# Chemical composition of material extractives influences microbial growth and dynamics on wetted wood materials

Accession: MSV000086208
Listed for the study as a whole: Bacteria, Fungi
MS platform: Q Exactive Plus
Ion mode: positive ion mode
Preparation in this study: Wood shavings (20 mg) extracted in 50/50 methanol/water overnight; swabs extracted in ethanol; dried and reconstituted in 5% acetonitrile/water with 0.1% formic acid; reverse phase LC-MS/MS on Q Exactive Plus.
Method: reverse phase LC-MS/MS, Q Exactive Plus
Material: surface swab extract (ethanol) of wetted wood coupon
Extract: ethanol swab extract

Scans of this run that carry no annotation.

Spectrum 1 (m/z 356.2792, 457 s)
mz = { 118.077,159.080,160.124,161.096,162.100,175.112,176.119,177.091,249.185,250.189 };
intensity = { 224,56,37,999,32,34,308,385,787,67 };

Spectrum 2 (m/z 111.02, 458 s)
mz = { 56.965,61.007,67.054,68.994,69.070,70.013,70.980,72.937,74.937,77.020,77.999,78.999,79.018,79.997,82.996,83.996,86.006,86.025,87.004,88.004,89.002,90.947,93.070,95.012,97.009,97.953,98.961 };
intensity = { 861,999,36,31,139,998,37,243,40,46,289,585,375,186,50,109,31,41,138,786,244,98,50,50,53,53,194 };

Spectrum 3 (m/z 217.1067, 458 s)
mz = { 55.054,69.070,83.049,85.064,89.059,96.961,101.060,111.044,111.116,128.951,129.054,155.070,156.073,157.966,173.081,174.083,199.096,217.106 };
intensity = { 34,99,224,38,53,52,98,481,57,44,34,999,65,47,821,66,82,590 };

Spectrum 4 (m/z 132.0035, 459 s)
mz = { 72.937,73.065,75.026,78.999,79.997,83.997,86.060,87.044,88.004,89.002,90.947,91.054,98.961,105.070,113.964,115.964,117.959 };
intensity = { 999,159,260,325,134,81,34,118,362,200,90,30,63,87,663,742,394 };

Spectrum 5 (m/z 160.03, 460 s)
mz = { 55.935,56.942,72.937,74.042,75.026,89.940,90.948,92.052,93.036,96.961,97.969,113.964,117.071,117.935,117.959,118.032,127.979,128.950,133.065,135.945,136.042,141.958 };
intensity = { 83,79,173,119,645,32,35,523,42,82,208,929,34,71,68,999,57,105,129,32,176,102 };

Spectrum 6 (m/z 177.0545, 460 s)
mz = { 55.935,70.958,75.026,89.940,96.961,107.950,113.964,114.971,117.935,118.032,128.951,135.945,149.023,150.027,158.961 };
intensity = { 79,46,96,51,314,69,73,101,132,113,303,120,999,60,49 };

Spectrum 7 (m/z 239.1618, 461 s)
mz = { 59.049,105.033,163.075,222.076,223.079 };
intensity = { 67,219,168,999,108 };

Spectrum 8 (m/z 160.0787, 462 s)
mz = { 55.935,56.942,72.937,74.042,75.026,92.052,93.036,96.961,97.969,113.964,117.073,117.959,118.032,119.031,127.979,128.951,133.064,136.042,141.958,160.078 };
intensity = { 46,88,140,124,619,503,42,50,200,899,48,38,999,31,42,38,148,166,116,30 };

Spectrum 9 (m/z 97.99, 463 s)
mz = { 56.049,56.965,68.993,70.065,70.071,71.049,71.940,72.937,77.999,79.054,81.070,87.004,90.948 };
intensity = { 47,580,91,47,38,100,76,999,647,194,431,395,329 };

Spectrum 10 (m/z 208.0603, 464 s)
mz = { 59.049,69.033,73.065,84.960,110.024,125.986,126.018,208.060 };
intensity = { 135,85,201,999,74,198,45,811 };

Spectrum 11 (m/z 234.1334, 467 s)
mz = { 100.112,111.044,155.070,163.005,163.976,173.081,189.020,199.096,207.031,217.107,218.111 };
intensity = { 82,229,362,77,31,635,125,82,54,999,92 };

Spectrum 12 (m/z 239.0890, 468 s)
mz = { 59.049,64.072,87.044,91.054,105.033,163.075,190.914,222.076,239.088 };
intensity = { 370,37,46,61,999,921,45,998,371 };

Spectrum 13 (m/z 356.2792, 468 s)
mz = { 118.077,160.125,161.096,162.099,175.111,176.119,177.091,249.185,250.188 };
intensity = { 204,35,999,80,35,361,477,953,98 };

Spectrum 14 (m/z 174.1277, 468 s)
mz = { 55.054,57.070,67.054,69.070,83.049,94.966,97.065,100.957,101.059,104.009,108.933,109.101,111.044,112.976,113.940,113.963,122.019,126.955,130.966,131.085,131.951,132.003,133.929,139.076,139.112,150.014,155.070,171.104,174.128 };
intensity = { 42,40,220,52,108,237,53,100,47,100,54,92,210,48,68,81,76,94,259,56,56,901,84,56,58,88,95,45,999 };

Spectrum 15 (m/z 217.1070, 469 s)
mz = { 55.054,69.070,83.049,89.059,96.961,101.059,111.044,111.117,128.951,129.054,155.070,156.074,157.966,173.081,174.084,199.096,217.106 };
intensity = { 42,100,251,54,42,103,524,55,43,33,999,51,45,796,50,68,539 };

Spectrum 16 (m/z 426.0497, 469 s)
mz = { 52.978,194.230,202.110,223.977,246.992,250.851,316.001,343.997 };
intensity = { 35,44,47,327,999,46,87,733 };

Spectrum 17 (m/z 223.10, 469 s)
mz = { 69.033,97.969,113.964,126.018,141.958,149.023,150.027,162.055,177.054 };
intensity = { 51,47,71,46,124,999,35,48,140 };

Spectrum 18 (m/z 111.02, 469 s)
mz = { 56.965,61.007,68.993,69.070,70.013,72.937,74.937,77.020,77.999,78.999,79.018,79.997,82.996,83.996,84.994,86.026,87.004,88.004,89.002,90.948,91.054,93.070,95.012,97.009,97.953,98.961,100.957 };
intensity = { 865,878,31,157,999,201,32,37,170,602,401,221,82,44,31,76,119,942,237,45,35,103,115,42,34,222,35 };

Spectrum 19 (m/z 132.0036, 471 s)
mz = { 61.007,72.937,73.065,75.026,78.999,79.996,83.996,87.044,88.004,89.002,95.012,97.009,98.961,100.014,105.070,113.963,115.964,117.959,127.964,129.979 };
intensity = { 34,671,152,218,398,265,30,84,499,226,71,59,83,30,67,477,999,460,35,34 };

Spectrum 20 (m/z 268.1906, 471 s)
mz = { 98.984,163.075,177.091,195.101,222.076,223.079 };
intensity = { 242,79,538,999,573,82 };

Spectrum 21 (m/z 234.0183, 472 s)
mz = { 83.049,100.112,101.059,111.044,117.971,155.070,163.005,173.081,175.977,189.021,199.096,207.031,217.107,218.110 };
intensity = { 65,58,45,209,44,399,45,568,43,100,95,47,999,53 };

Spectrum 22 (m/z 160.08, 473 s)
mz = { 55.935,56.942,72.937,74.042,75.026,89.041,92.052,93.036,97.969,101.059,113.964,117.072,118.032,127.979,128.951,133.065,136.042,141.958 };
intensity = { 51,51,146,124,673,32,533,47,165,34,801,39,999,53,32,164,180,89 };

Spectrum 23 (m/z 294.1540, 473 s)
mz = { 115.039,129.018,133.049,157.049 };
intensity = { 295,160,33,999 };

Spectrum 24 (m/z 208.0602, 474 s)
mz = { 59.049,69.033,73.065,81.033,84.960,100.039,110.024,125.023,125.986,126.018,137.060,144.029,152.071,162.054,180.066,208.060 };
intensity = { 16,105,25,12,130,37,99,10,24,71,8,25,17,10,8,999 };

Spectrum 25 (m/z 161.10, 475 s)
mz = { 72.937,74.042,75.026,76.025,76.029,77.023,84.960,92.052,93.037,93.052,97.969,98.961,99.969,101.060,113.963,114.966,116.971,117.070,117.979,118.032,119.031,120.029,125.986,133.065,136.042 };
intensity = { 37,96,734,63,37,39,622,618,31,31,79,79,134,102,246,40,36,96,76,999,77,76,36,494,197 };

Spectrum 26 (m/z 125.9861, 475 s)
mz = { 55.054,56.965,67.054,67.935,69.070,75.894,79.054,81.033,81.070,83.049,84.937,84.960,85.064,85.945,108.961,109.028,109.065,109.101,111.020 };
intensity = { 35,76,60,193,32,31,197,40,469,40,52,999,41,152,175,45,177,121,54 };

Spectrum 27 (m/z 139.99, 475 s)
mz = { 55.054,56.965,57.935,65.038,67.054,67.935,69.070,79.054,81.070,82.014,83.049,85.945,93.033,93.070,95.086,97.065,98.961,98.984,99.081,108.961,111.044,116.972,121.101,123.080,126.973,139.987 };
intensity = { 34,742,127,34,131,132,40,43,189,49,197,64,40,134,386,142,999,34,40,286,166,362,79,47,270,62 };

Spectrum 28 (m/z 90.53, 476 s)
mz = { 56.965,61.007,65.039,70.012,70.980,72.081,72.937 };
intensity = { 999,102,171,116,38,122,41 };

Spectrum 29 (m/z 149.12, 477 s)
mz = { 59.049,65.038,73.065,74.068,87.044,89.940,93.033,96.033,104.009,105.032,105.039,121.028,122.019,130.966,131.049,132.003 };
intensity = { 503,39,999,35,34,78,43,86,89,65,36,321,65,110,31,209 };

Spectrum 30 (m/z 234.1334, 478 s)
mz = { 83.049,99.960,100.112,101.060,111.044,155.070,173.081,189.021,199.096,207.032,217.107,218.111 };
intensity = { 67,43,65,64,241,412,564,122,75,46,999,83 };

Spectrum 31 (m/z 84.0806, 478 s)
mz = { 55.054,56.050,67.054,84.081 };
intensity = { 687,501,441,999 };

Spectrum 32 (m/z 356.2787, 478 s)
mz = { 118.078,160.124,161.096,176.119,177.091,177.123,249.184,250.189 };
intensity = { 162,37,999,321,408,31,771,60 };

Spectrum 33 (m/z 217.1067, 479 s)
mz = { 55.054,69.070,83.049,89.059,96.961,101.060,111.044,111.116,128.950,155.070,157.965,173.081,174.083,199.097,217.106 };
intensity = { 35,123,217,45,56,96,521,53,47,999,36,875,36,95,560 };

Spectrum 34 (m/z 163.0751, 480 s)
mz = { 55.054,57.070,64.080,73.028,73.065,77.023,81.975,83.085,84.960,89.059,93.861,101.964,103.054,105.033,106.036,107.070,111.955,117.070,120.028,121.065,121.957,122.961,131.049,138.021,140.973,145.065,146.069,163.075 };
intensity = { 202,419,34,73,49,48,32,75,432,520,34,51,48,999,48,60,38,72,62,258,60,53,56,43,45,569,42,839 };

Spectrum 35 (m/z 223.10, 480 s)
mz = { 97.969,113.964,137.964,141.959,149.023,150.027,177.055 };
intensity = { 42,59,35,103,999,48,157 };

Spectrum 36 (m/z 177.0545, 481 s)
mz = { 55.935,70.958,75.026,89.940,96.961,107.950,113.963,114.971,117.935,118.032,120.081,128.951,135.945,149.023,150.026,158.961 };
intensity = { 49,37,94,46,214,45,49,71,107,120,32,221,73,999,52,41 };

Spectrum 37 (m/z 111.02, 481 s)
mz = { 55.054,56.965,61.007,68.993,69.070,70.013,70.980,72.937,74.937,77.020,77.999,78.999,79.018,79.996,83.997,86.026,87.004,88.004,89.002,90.948,93.070,95.012,97.009,97.954,98.961,100.956 };
intensity = { 44,772,792,40,173,999,90,279,33,32,231,472,452,105,87,51,258,750,231,38,105,47,31,30,141,44 };

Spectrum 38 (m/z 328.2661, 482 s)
mz = { 75.026,93.037,98.984,117.073,246.862 };
intensity = { 707,55,999,56,34 };

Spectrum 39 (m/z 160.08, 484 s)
mz = { 55.935,56.942,72.937,74.042,75.026,92.052,93.037,96.961,97.969,113.964,117.071,117.960,118.032,119.032,127.979,128.950,133.065,136.042,141.958,160.079 };
intensity = { 33,62,120,129,638,496,36,55,147,814,55,39,999,39,49,48,158,180,106,37 };

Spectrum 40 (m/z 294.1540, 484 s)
mz = { 115.039,129.018,133.049,157.049,158.053 };
intensity = { 221,158,33,999,32 };
